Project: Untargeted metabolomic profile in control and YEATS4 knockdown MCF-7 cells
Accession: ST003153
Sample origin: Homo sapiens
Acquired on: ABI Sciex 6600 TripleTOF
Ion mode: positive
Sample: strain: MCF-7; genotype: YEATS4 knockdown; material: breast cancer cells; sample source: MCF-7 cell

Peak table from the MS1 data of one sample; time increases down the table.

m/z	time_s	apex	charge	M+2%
1074.130	513	3.0e3	2	-
1074.382	513	3.0e3	-	-
1074.256	513	2.6e3	-	-
857.913	513	2.0e3	-	-
1072.135	513	1.9e3	-	-
780.101	513	1.7e3	-	-
861.803	513	1.6e3	-	-
612.865	513	1.6e3	-	-
955.452	513	1.6e3	-	-
179.135	513	6.2e3	2	-
716.756	513	1.8e3	-	-
171.101	515	1.7e3	-	-
230.194	515	1.7e3	-	-
485.328	516	8.8e3	1	-
234.653	516	1.9e3	2	-
116.074	517	6.2e3	-	-
244.169	517	2.1e3	2	-
298.199	518	1.3e4	1	-
343.248	518	3.3e3	1	-
185.636	520	2.0e3	-	-
358.199	521	1.8e3	-	-
95.063	525	2.6e3	-	-
409.227	527	2.3e3	1	-
466.321	533	2.1e3	1	-
233.664	533	8.1e3	2	-
268.114	534	2.7e3	-	-
145.012	537	1.9e3	-	-
93.047	537	3.7e3	1	-
111.078	542	5.0e3	-	-
83.063	547	5.4e3	-	-
252.173	550	6.3e3	-	-
503.339	550	2.0e3	-	-
252.675	551	1.9e3	2	-
252.179	561	2.2e3	-	-
178.065	566	2.5e3	-	-
118.090	566	9.6e3	-	-
98.978	569	9.0e3	-	-
122.085	569	1.6e3	-	-
301.152	569	1.5e3	1	-
208.177	572	6.0e3	1	-
237.205	572	3.4e3	-	-
708.542	572	3.0e3	1	15
663.482	572	2.6e3	1	11
680.509	572	1.9e3	1	12
169.139	573	3.8e3	-	-
560.494	573	1.8e3	1	10
515.432	573	1.6e3	1	8
537.416	573	1.6e3	1	12
532.461	573	1.5e3	1	-
353.949	576	2.3e3	-	-
130.054	588	3.4e3	-	-
338.355	599	1.6e4	1	-
531.429	601	1.6e3	-	-
130.163	604	2.6e3	-	-
239.097	619	1.8e3	-	-
258.120	620	1.6e3	-	-
511.494	668	2.0e3	-	-
